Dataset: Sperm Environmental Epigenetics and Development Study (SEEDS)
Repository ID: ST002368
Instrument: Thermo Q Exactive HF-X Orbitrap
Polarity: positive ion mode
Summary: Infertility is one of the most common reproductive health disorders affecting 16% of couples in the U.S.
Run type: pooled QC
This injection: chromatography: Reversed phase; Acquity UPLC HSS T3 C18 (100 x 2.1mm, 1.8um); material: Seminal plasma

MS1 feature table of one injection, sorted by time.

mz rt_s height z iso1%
502.5709 218 5.0e6 3 80
377.4306 218 3.8e6 - -
254.1362 219 7.5e6 - -
181.0642 219 3.8e6 - -
122.0966 219 1.9e6 - -
333.1090 219 1.8e6 - -
105.0700 219 1.5e6 - -
100.0757 221 1.9e7 - -
116.9860 222 2.4e7 - -
122.0578 222 1.7e7 - -
134.9966 222 1.3e7 - -
84.9598 222 9.8e6 - -
140.0683 222 4.3e6 - -
432.7168 222 2.4e6 - -
432.9676 222 9.2e5 - -
486.4727 224 5.4e6 - -
486.7227 224 4.6e6 - -
155.0316 224 3.4e6 - -
127.0503 224 1.3e6 - -
133.0497 224 1.0e6 - -
597.6069 225 2.6e7 - -
173.0809 225 2.5e7 1 9
492.9844 225 1.4e7 - -
394.1879 225 1.2e7 - -
461.2284 225 1.2e7 3 51
393.9874 225 1.1e7 - -
254.1362 225 1.0e7 1 13
233.1520 225 1.0e7 - -
144.1020 225 7.6e6 - -
86.0318 225 2.4e6 - -
501.7194 225 2.0e6 - -
438.9505 225 1.5e6 - -
505.7121 225 1.2e6 - -
655.9748 226 1.5e7 3 98
584.5976 226 6.8e6 3 79
394.3884 226 5.6e6 - -
422.1980 226 4.7e6 - -
394.5891 226 2.5e6 - -
187.1442 226 1.8e6 - -
501.9706 226 9.1e5 - -
136.0758 228 1.2e7 - -
182.0813 228 9.7e6 - -
123.0442 228 6.6e6 - -
165.0547 228 5.5e6 - -
333.1055 228 3.7e6 - -
91.0543 228 3.5e6 - -
95.0492 228 2.0e6 - -
328.1390 228 1.2e6 - -
205.0892 229 1.4e7 1 8
486.7224 229 1.4e7 - -
486.4717 229 1.4e7 2 53
250.0762 229 8.0e6 - -
263.0921 229 5.7e6 - -
251.0733 229 5.5e6 - -
149.0266 229 5.0e6 - -
648.2935 229 4.8e6 3 88
111.0109 229 4.8e6 - -
159.0474 229 4.6e6 - -
133.0317 229 2.9e6 - -
192.0731 229 2.9e6 - -
163.0422 229 2.1e6 - -
470.7255 230 1.3e7 - -
626.9644 230 4.5e6 3 80
474.2463 230 2.2e6 - -
376.5811 230 2.1e6 - -
376.7817 230 2.1e6 - -
426.2031 230 1.9e6 - -
555.5868 230 1.6e6 - -
470.4749 232 1.3e7 2 48
471.2325 232 1.7e6 - -
149.0123 233 1.4e7 - -
129.1022 235 2.2e6 - -
141.0523 235 1.2e6 - -
298.1284 235 1.1e6 - -
201.1234 236 1.5e7 - -
532.9256 236 1.0e7 3 76
400.1965 236 8.3e6 3 75
300.3991 236 5.5e6 - -
300.6499 236 2.6e6 - -
113.1074 236 2.0e6 - -
194.1177 236 1.5e6 - -
798.8851 236 1.4e6 - -
124.0395 236 1.3e6 - -
156.1021 236 9.5e5 - -
132.9584 237 1.5e7 - -
173.0289 237 1.2e7 - -
358.4994 237 5.5e6 - -
155.0680 237 2.6e6 - -
183.0632 237 1.0e6 - -
429.1221 239 1.2e7 - -
355.5158 239 9.6e6 - -
140.0683 239 4.2e6 - -
335.0976 239 3.8e6 - -
83.0216 239 1.9e6 - -
84.9597 240 9.2e6 - -
448.7029 240 4.6e6 - -
448.9537 240 4.2e6 - -
171.0629 240 3.7e6 - -
598.2694 240 3.5e6 - -
154.0840 240 9.3e5 - -
164.9846 242 2.6e7 - -
163.9767 242 1.6e7 - -
185.0422 242 9.3e5 - -
320.2067 243 1.9e6 - -
318.1911 243 1.7e6 - -
447.2306 245 1.0e7 - -
201.1234 245 3.3e6 - -
213.0983 245 1.6e6 - -
494.9111 246 2.6e7 3 65
268.2144 246 8.8e6 2 31
577.0346 246 7.1e6 - -
577.2853 246 6.5e6 - -
741.8635 246 4.4e6 2 80
438.9864 246 3.9e6 - -
452.4574 246 2.7e6 - -
535.4223 246 2.7e6 - -
602.9412 246 2.0e6 - -
634.7973 246 1.3e6 - -
380.9217 246 9.3e5 - -
150.9690 249 1.0e7 - -
235.0802 249 3.4e6 - -
332.4137 249 2.2e6 2 28
332.6645 249 1.5e6 - -
136.0758 251 1.5e7 1 9
134.9965 251 1.3e7 - -
301.1158 251 1.1e7 1 14
84.9597 251 8.6e6 - -
116.0707 251 6.6e6 - -
166.0864 251 4.6e6 - -
91.0543 251 2.9e6 - -
162.9914 251 2.7e6 - -
442.8829 251 2.0e6 3 58
274.1648 251 1.5e6 - -
175.9885 251 1.0e6 - -
119.0493 251 9.4e5 - -
621.9143 252 4.7e6 - -
627.3165 252 4.4e6 - -
627.5171 252 3.9e6 - -
621.7138 252 3.2e6 - -
627.1161 252 3.0e6 - -
622.3153 252 2.9e6 - -
627.7175 252 2.7e6 - -
518.4299 252 2.2e6 - -
518.5969 252 2.1e6 - -
378.7036 252 2.1e6 - -
522.9318 252 2.0e6 - -
290.1660 252 2.0e6 - -
522.7647 252 1.7e6 3 118
627.9182 252 1.3e6 - -
777.1415 252 1.2e6 - -
518.2628 252 1.2e6 - -
252.8048 252 1.1e6 - -
783.8944 252 9.8e5 - -
116.9860 254 2.7e7 - -
149.0123 254 2.1e7 - -
118.1227 254 1.7e7 - -
249.0765 254 5.7e6 - -
622.1150 254 4.2e6 - -
139.0731 254 4.1e6 - -
354.4226 254 1.6e6 - -
472.2281 254 1.5e6 - -
227.1265 254 1.1e6 - -
517.2439 255 1.2e7 - -
161.0122 255 2.1e6 - -
491.9149 255 1.1e6 3 81
157.0837 257 2.7e7 - -
531.2903 257 1.9e7 - -
357.6929 257 9.9e6 - -
357.9437 257 7.3e6 - -
476.9227 257 4.7e6 - -
520.9936 258 1.6e7 - -
694.3223 258 1.5e7 - -
521.2442 258 1.1e7 - -
694.6568 258 9.2e6 - -
413.2233 258 5.7e6 - -
203.0537 258 2.4e6 - -
229.1134 259 1.8e7 - -
477.2419 259 6.1e6 - -
194.1177 259 3.9e6 - -
233.0816 259 1.6e6 - -
217.1047 261 2.4e7 - -
353.1924 261 2.0e7 - -
609.8076 261 2.0e7 2 67
481.5443 261 1.2e7 3 68
361.4099 261 9.6e6 - -
486.8679 261 7.7e6 3 64
476.2228 261 7.0e6 3 74
117.2218 261 5.3e6 - -
365.4029 261 4.6e6 - -
486.5325 261 4.6e6 - -
361.6605 261 4.4e6 - -
713.8307 261 4.4e6 2 60
78.0914 261 3.9e6 - -
117.3053 261 3.5e6 - -
117.2231 261 3.3e6 - -
342.8611 261 2.9e6 3 65
483.8685 261 2.5e6 - -
729.7984 261 1.4e6 - -
482.2493 262 6.5e6 - -
481.9987 262 5.8e6 - -
